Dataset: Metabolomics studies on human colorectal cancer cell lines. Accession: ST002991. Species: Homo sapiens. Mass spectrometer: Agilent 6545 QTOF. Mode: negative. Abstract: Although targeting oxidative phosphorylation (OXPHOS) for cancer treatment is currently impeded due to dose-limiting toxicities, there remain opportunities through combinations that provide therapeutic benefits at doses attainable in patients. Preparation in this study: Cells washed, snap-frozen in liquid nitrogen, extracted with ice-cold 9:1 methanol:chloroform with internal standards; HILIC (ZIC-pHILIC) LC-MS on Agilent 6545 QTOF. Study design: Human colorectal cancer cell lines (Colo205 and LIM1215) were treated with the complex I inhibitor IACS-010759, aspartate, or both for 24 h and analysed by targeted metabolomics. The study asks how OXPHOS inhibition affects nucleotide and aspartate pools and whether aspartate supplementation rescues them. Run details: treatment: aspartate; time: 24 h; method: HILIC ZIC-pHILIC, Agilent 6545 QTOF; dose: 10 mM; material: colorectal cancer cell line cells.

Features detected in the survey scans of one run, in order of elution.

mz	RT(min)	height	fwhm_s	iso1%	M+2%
213.088	15.86	3.0e3	24	-	-
111.001	15.86	2.7e3	50	-	-
213.106	15.86	2.2e3	23	-	-
348.868	15.88	8.5e3	38	-	-
134.047	15.88	2.0e3	29	-	-
273.055	15.88	2.0e3	18	-	-
348.889	15.89	4.4e3	24	-	-
346.892	15.90	5.8e3	38	-	-
268.920	15.90	2.9e3	43	-	-
214.931	15.90	2.3e3	41	-	-
369.063	15.91	5.4e3	20	-	-
285.045	15.91	2.7e3	20	-	-
219.064	15.92	2.9e3	12	-	-
233.942	15.93	5.0e3	57	-	-
560.898	15.93	3.3e3	3	-	-
269.014	15.93	3.1e3	26	-	-
138.018	15.93	2.1e3	11	-	-
92.026	15.93	2.0e3	28	-	-
222.065	15.94	7.9e3	20	-	-
540.078	15.94	5.8e3	5	-	-
289.908	15.94	4.5e3	41	-	-
222.083	15.94	3.5e3	23	-	-
168.044	15.94	2.9e3	24	-	-
217.066	15.95	7.6e3	19	-	-
290.087	15.95	2.0e3	4	-	-
174.828	15.97	6.2e3	40	-	-
364.888	15.97	6.0e3	43	-	-
364.910	15.97	3.6e3	43	-	-
366.886	15.97	3.5e3	43	-	-
289.927	15.97	2.3e3	13	-	-
219.046	15.98	5.4e3	20	-	-
383.175	15.98	3.0e3	20	-	-
350.866	15.98	2.3e3	45	-	-
267.021	15.98	2.0e3	6	-	-
234.939	15.99	3.8e3	13	-	-
288.995	15.99	2.3e3	9	-	-
477.726	15.99	2.1e3	5	-	-
366.907	15.99	2.0e3	19	-	-
196.903	16.01	3.7e3	51	-	-
310.923	16.01	2.7e3	14	-	-
224.067	16.01	2.2e3	3	-	-
352.097	16.02	5.8e3	21	-	-
724.073	16.02	2.9e3	16	-	-
540.077	16.03	7.7e3	11	-	-
684.082	16.03	3.7e3	17	-	-
131.035	16.03	2.7e3	16	-	-
603.986	16.03	2.1e3	7	-	-
259.928	16.05	2.1e3	5	-	-
166.070	16.06	2.8e3	72	-	-
170.046	16.07	3.6e3	22	-	-
122.968	16.08	4.7e3	38	-	-
186.088	16.08	3.2e3	22	-	-
562.034	16.08	2.9e3	18	-	-
494.992	16.08	2.1e3	4	-	-
181.071	16.09	5.5e3	25	-	-
247.460	16.09	2.0e3	6	-	-
147.029	16.10	5.9e3	62	-	-
87.045	16.10	4.6e3	18	-	-
181.088	16.10	3.1e3	18	-	-
239.160	16.11	3.3e3	9	-	-
331.000	16.11	2.5e3	22	-	-
234.925	16.12	6.1e3	5	-	-
416.110	16.12	2.1e3	5	-	-
310.901	16.14	7.4e3	32	-	-
138.018	16.14	2.0e3	11	-	-
294.900	16.16	2.7e3	24	-	-
181.028	16.17	6.5e3	16	-	-
313.951	16.17	5.4e3	17	-	-
157.036	16.17	3.5e3	23	-	-
157.051	16.17	2.8e3	20	-	-
235.972	16.17	2.0e3	18	-	-
235.953	16.18	4.2e3	24	-	-
144.975	16.18	2.0e3	14	-	-
156.947	16.19	5.7e3	20	-	-
132.923	16.19	3.6e3	30	-	-
310.922	16.19	3.4e3	13	-	-
238.997	16.19	2.1e3	6	-	-
1047.904	16.19	2.0e3	30	-	-
172.010	16.19	2.0e3	23	-	-
188.939	16.20	4.2e3	25	-	-
326.030	16.20	3.6e3	37	-	-
193.005	16.20	2.7e3	15	-	-
293.890	16.20	2.6e3	16	-	-
254.988	16.20	2.2e3	18	-	-
132.937	16.20	2.1e3	24	-	-
188.956	16.20	2.1e3	14	-	-
95.992	16.21	5.7e3	121	-	-
256.095	16.21	5.6e3	23	-	-
292.911	16.21	5.6e3	20	28	-
152.996	16.21	2.9e3	11	-	-
228.931	16.21	2.4e3	24	-	-
326.035	16.23	3.4e3	9	-	-
226.048	16.23	2.3e3	20	-	-
195.067	16.24	7.6e3	41	-	-
256.114	16.24	2.7e3	20	-	-
155.947	16.25	8.1e3	19	-	-
352.097	16.25	7.4e3	10	-	-
192.988	16.25	5.1e3	18	-	-
197.022	16.25	4.6e3	18	-	-
360.068	16.25	3.3e3	16	-	-
319.099	16.25	3.3e3	19	-	-
233.038	16.25	3.3e3	57	-	-
411.088	16.25	2.7e3	54	-	-
181.044	16.25	2.6e3	4	-	-
125.001	16.26	3.3e3	18	-	-
137.936	16.26	2.7e3	16	-	-
155.962	16.27	4.2e3	20	-	-
340.076	16.27	2.8e3	19	-	-
331.000	16.27	2.3e3	8	-	-
196.053	16.28	2.3e3	10	-	-
336.919	16.28	2.0e3	20	-	-
239.022	16.29	3.7e3	21	-	-
115.934	16.29	2.6e3	39	-	-
370.015	16.29	2.4e3	13	-	-
116.929	16.29	2.2e3	48	-	-
241.071	16.29	2.0e3	22	-	-
140.033	16.30	3.0e3	18	-	-
283.050	16.30	2.8e3	5	-	-
221.012	16.30	2.6e3	18	-	-
197.040	16.30	2.5e3	16	-	-
135.030	16.30	2.2e3	20	-	-
247.453	16.30	2.1e3	5	-	-
369.992	16.32	4.2e3	15	-	-
282.090	16.32	2.4e3	20	-	-
188.955	16.32	2.2e3	13	-	-
120.054	16.33	8.2e3	61	-	-
174.971	16.33	5.0e3	3	-	-
300.138	16.33	2.5e3	5	-	-
202.033	16.33	2.2e3	9	-	-
259.091	16.34	6.0e3	11	-	-
233.020	16.34	5.9e3	55	-	-
143.035	16.34	4.8e3	9	-	-
281.002	16.34	2.9e3	66	-	-
239.042	16.34	2.0e3	8	-	-
173.045	16.35	9.4e3	18	-	-
187.061	16.35	2.3e3	20	-	-
351.981	16.35	2.2e3	14	-	-
179.001	16.35	2.2e3	20	-	-
267.159	16.36	3.0e3	56	-	-
344.999	16.36	2.3e3	10	-	-
417.209	16.36	2.2e3	5	-	-
169.098	16.36	2.0e3	30	-	-
131.046	16.37	5.1e3	23	-	-
359.140	16.37	3.5e3	22	-	-
298.988	16.37	3.5e3	17	-	-
148.991	16.37	2.8e3	39	-	-
242.071	16.38	8.4e3	42	-	-
326.036	16.38	3.2e3	12	-	-
293.037	16.38	2.5e3	5	-	-
544.991	16.38	2.3e3	13	-	-
218.067	16.39	5.4e3	23	-	-
180.059	16.39	3.6e3	11	-	-
118.981	16.39	2.6e3	11	-	-
585.159	16.39	2.4e3	9	-	-
121.043	16.41	8.5e3	18	-	-
337.925	16.41	6.3e3	64	-	-
173.061	16.41	4.6e3	16	-	-
311.109	16.41	2.4e3	12	-	-
257.924	16.41	2.3e3	8	-	-
60.019	16.42	3.2e3	49	-	-
257.077	16.42	2.3e3	22	-	-
90.026	16.42	2.0e3	5	-	-
284.031	16.42	2.0e3	5	-	-
293.175	16.43	3.4e3	53	-	-
339.923	16.43	3.1e3	57	-	-
196.028	16.43	2.7e3	23	-	-
166.023	16.44	3.5e3	20	-	-
444.995	16.44	2.5e3	6	-	-
368.130	16.45	3.5e3	6	-	-
131.060	16.45	2.9e3	19	-	-
417.187	16.46	7.2e3	31	-	-
325.045	16.46	2.1e3	30	-	-
300.139	16.47	2.3e3	14	-	-
78.977	16.47	2.1e3	5	-	-
333.051	16.48	6.7e3	18	-	-
252.014	16.48	2.9e3	17	-	-
491.077	16.48	2.4e3	19	-	-
469.095	16.48	2.2e3	15	-	-
293.196	16.50	2.1e3	33	-	-
144.046	16.51	4.3e3	43	-	-
695.077	16.51	2.7e3	19	-	-
418.190	16.51	2.1e3	30	-	-
254.077	16.52	7.7e3	21	-	-
302.098	16.52	4.9e3	14	-	-
438.983	16.52	2.9e3	26	-	-
329.118	16.52	2.5e3	14	-	-
477.729	16.52	2.2e3	25	-	-
354.078	16.52	2.0e3	30	-	-
99.057	16.53	7.2e3	20	-	-
339.902	16.53	6.0e3	67	-	-
416.087	16.53	5.8e3	52	-	-
104.011	16.53	2.8e3	46	-	-
265.036	16.53	2.6e3	21	-	-
90.023	16.53	2.5e3	76	-	-
302.043	16.53	2.2e3	17	-	-
378.096	16.53	2.0e3	11	-	-
701.085	16.54	5.0e3	18	35	-
144.065	16.54	4.9e3	20	-	-
223.170	16.54	2.8e3	67	-	-
614.187	16.54	2.7e3	5	-	-
302.119	16.54	2.3e3	8	-	-
488.026	16.54	2.3e3	17	-	-
363.007	16.54	2.2e3	20	-	-
155.098	16.54	2.0e3	15	-	-
445.081	16.54	2.0e3	20	-	-
265.019	16.55	5.3e3	16	-	-
282.034	16.55	4.5e3	30	-	-
170.046	16.55	3.7e3	20	-	-
141.067	16.55	3.5e3	19	-	-
659.121	16.55	3.1e3	12	-	-
436.086	16.55	3.0e3	15	-	-
366.012	16.55	2.6e3	24	-	-
723.067	16.55	2.5e3	18	-	-
325.204	16.55	2.3e3	27	-	-
658.152	16.55	2.1e3	3	-	-
283.048	16.56	7.9e3	42	-	-
189.058	16.56	7.4e3	18	-	-
350.060	16.56	6.4e3	26	-	-
254.097	16.56	3.9e3	20	-	-
86.024	16.56	3.4e3	16	-	-
160.023	16.56	3.3e3	18	-	-
311.188	16.56	2.7e3	35	-	-
353.101	16.56	2.6e3	38	-	-
360.032	16.56	2.4e3	29	-	-
603.984	16.56	2.2e3	15	-	-
166.026	16.56	2.0e3	3	-	-
463.091	16.57	4.4e3	23	-	-
986.184	16.57	3.7e3	14	-	-
153.067	16.57	3.1e3	20	-	-
366.040	16.57	3.1e3	16	-	-
310.076	16.57	2.5e3	9	-	-
391.092	16.57	2.0e3	29	-	-
361.027	16.59	8.7e3	25	-	-
273.091	16.59	8.3e3	9	-	-
562.872	16.59	7.6e3	60	-	-
243.061	16.59	6.1e3	14	-	-
329.060	16.59	6.1e3	21	-	-
372.021	16.59	5.3e3	26	-	-
435.105	16.59	4.5e3	6	34	-
344.038	16.59	3.9e3	19	-	-
198.088	16.59	3.8e3	18	-	-
243.081	16.59	3.5e3	17	-	-
362.009	16.59	3.4e3	26	-	-
1008.166	16.59	3.3e3	15	-	-
418.097	16.59	3.2e3	9	-	-
210.106	16.59	2.6e3	17	-	-
410.049	16.59	2.5e3	18	-	-
673.094	16.59	2.4e3	16	-	-
529.044	16.59	2.2e3	15	-	-
255.080	16.59	2.1e3	15	-	-
143.061	16.60	8.3e3	14	-	-
128.021	16.60	5.1e3	8	-	-
360.009	16.60	5.1e3	24	-	-
614.160	16.60	4.7e3	14	53	-
321.107	16.60	4.6e3	20	-	-
1030.148	16.60	3.7e3	15	53	-
333.070	16.60	3.4e3	3	-	-
288.974	16.60	3.3e3	25	-	-
181.061	16.60	3.2e3	16	-	-
282.054	16.60	2.6e3	27	-	-
185.057	16.60	2.2e3	22	-	-
216.098	16.60	2.2e3	21	-	-
681.105	16.60	2.1e3	18	-	-
560.898	16.61	8.2e3	5	-	-
261.091	16.61	6.8e3	16	-	-
177.035	16.61	6.4e3	11	-	-
160.007	16.61	5.4e3	21	-	-
658.124	16.61	4.2e3	17	-	-
189.076	16.61	3.9e3	21	-	-
262.086	16.61	3.9e3	18	-	-
964.203	16.61	3.6e3	13	48	-
339.199	16.61	2.7e3	28	-	-
508.118	16.61	2.3e3	16	-	-
828.994	16.61	2.2e3	7	-	-
483.733	16.61	2.1e3	7	-	-
321.086	16.62	8.8e3	20	-	-
292.036	16.62	4.6e3	11	-	-
547.167	16.62	3.9e3	21	-	-
87.057	16.62	3.3e3	17	-	-
326.036	16.62	3.2e3	18	-	-
416.111	16.62	3.2e3	26	-	-
372.043	16.62	3.0e3	25	-	-
197.056	16.62	2.8e3	22	-	-
184.109	16.62	2.7e3	21	-	-
260.088	16.63	6.9e3	21	-	-
311.168	16.63	5.7e3	28	23	-
260.107	16.63	3.5e3	17	-	-
199.072	16.63	2.3e3	18	-	-
237.143	16.64	8.7e3	32	-	-
288.085	16.64	5.4e3	19	-	-
228.117	16.64	4.5e3	19	-	-
155.083	16.64	3.8e3	17	-	-
111.001	16.64	3.3e3	30	-	-
344.998	16.64	2.4e3	37	-	-
310.080	16.64	2.3e3	9	-	-
419.081	16.64	2.1e3	11	-	-
210.088	16.65	5.1e3	17	-	-
242.100	16.65	2.8e3	16	-	-
310.075	16.65	2.4e3	7	-	-
240.159	16.65	2.4e3	37	-	-
204.053	16.66	3.9e3	17	-	-
204.069	16.66	2.4e3	15	-	-
205.052	16.68	4.7e3	41	-	-
130.062	16.68	3.4e3	26	-	-
468.126	16.68	3.1e3	19	-	-
373.082	16.68	2.9e3	74	-	-
862.166	16.69	2.6e3	10	-	-
444.996	16.69	2.1e3	3	-	-
297.152	16.70	2.4e3	32	-	-
489.141	16.71	3.0e3	10	-	-
167.045	16.71	2.8e3	16	-	-
818.203	16.71	2.3e3	9	-	-
840.185	16.71	2.1e3	11	-	-
170.997	16.72	4.5e3	18	-	-
533.104	16.72	2.6e3	11	-	-
295.092	16.72	2.0e3	10	-	-
298.989	16.72	2.0e3	16	-	-
511.123	16.73	4.5e3	13	27	-
417.210	16.73	3.5e3	7	-	-
238.127	16.73	2.9e3	51	-	-
331.000	16.73	2.4e3	13	-	-
110.986	16.73	2.3e3	16	-	-
444.972	16.74	4.8e3	216	-	-
189.033	16.74	4.1e3	39	-	-
310.124	16.74	3.2e3	10	-	-
83.014	16.74	2.3e3	25	-	-
359.118	16.76	6.9e3	18	-	-
281.002	16.76	2.8e3	6	-	-
416.111	16.76	2.7e3	13	-	-
233.924	16.76	2.0e3	21	-	-
113.037	16.77	9.1e3	45	-	-
101.037	16.77	6.3e3	49	-	-
180.075	16.77	2.3e3	20	-	-
85.041	16.78	4.2e3	57	-	-
265.082	16.79	2.6e3	22	-	-
175.025	16.81	3.2e3	19	-	-
87.009	16.81	2.5e3	39	-	-
284.031	16.81	2.0e3	13	-	-
85.030	16.82	8.2e3	59	-	-
122.998	16.82	4.3e3	13	-	-
154.061	16.82	4.0e3	15	-	-
240.161	16.82	2.0e3	7	-	-
244.032	16.83	2.0e3	16	-	-
359.140	16.85	3.4e3	9	-	-
239.157	16.85	3.1e3	88	-	-
152.012	16.85	2.5e3	20	-	-
352.096	16.86	4.4e3	21	-	-
373.078	16.86	2.9e3	3	-	-
118.952	16.86	2.7e3	14	-	-
417.210	16.86	2.2e3	13	-	-
180.952	16.87	3.3e3	17	-	-
320.026	16.87	3.0e3	63	-	-
167.038	16.88	5.4e3	9	-	-
494.992	16.89	2.2e3	7	-	-
60.994	16.90	4.7e3	18	-	-
373.081	16.90	2.7e3	24	-	-
61.003	16.90	2.6e3	20	-	-
326.053	16.90	2.0e3	8	-	-
244.077	16.91	8.0e3	20	-	-
182.074	16.91	8.0e3	20	-	-
327.111	16.92	4.9e3	11	-	-
327.131	16.92	3.9e3	9	-	-
177.056	16.94	9.4e3	21	-	-
122.985	16.94	8.5e3	24	-	-
129.038	16.94	7.1e3	24	-	-
329.116	16.94	2.5e3	18	-	-
103.060	16.95	9.0e3	20	-	-
123.993	16.95	4.6e3	19	-	-
103.072	16.95	4.3e3	20	-	-
351.092	16.95	3.0e3	15	-	-
148.065	16.96	7.5e3	19	-	-
288.075	16.96	6.8e3	26	-	-
288.094	16.96	3.8e3	24	-	-
417.095	16.97	9.2e3	5	-	-
100.041	16.97	2.5e3	20	-	-
366.130	16.98	5.6e3	14	-	-
327.121	16.98	4.5e3	7	-	-
1067.044	16.98	3.0e3	20	36	-
193.052	16.98	2.8e3	22	-	-
193.035	16.99	4.8e3	28	-	-
191.072	16.99	3.5e3	21	-	-
520.129	16.99	2.7e3	14	-	-
329.110	16.99	2.7e3	14	-	-
328.128	16.99	2.3e3	16	-	-
315.100	17.00	5.8e3	15	-	-
130.065	17.00	4.6e3	18	-	-
307.100	17.00	3.0e3	14	-	-
337.062	17.01	4.5e3	14	-	-
337.083	17.01	2.8e3	16	-	-
168.043	17.03	6.2e3	23	-	-
300.048	17.03	3.0e3	20	-	-
519.142	17.03	2.3e3	12	-	-
307.082	17.04	4.7e3	5	-	-
359.065	17.04	3.0e3	16	-	-
191.056	17.05	6.9e3	21	-	-
129.053	17.06	4.3e3	22	-	-
208.020	17.06	2.1e3	22	-	-
528.077	17.06	2.1e3	11	49	-
314.115	17.07	6.4e3	16	-	-
143.035	17.07	3.3e3	6	-	-
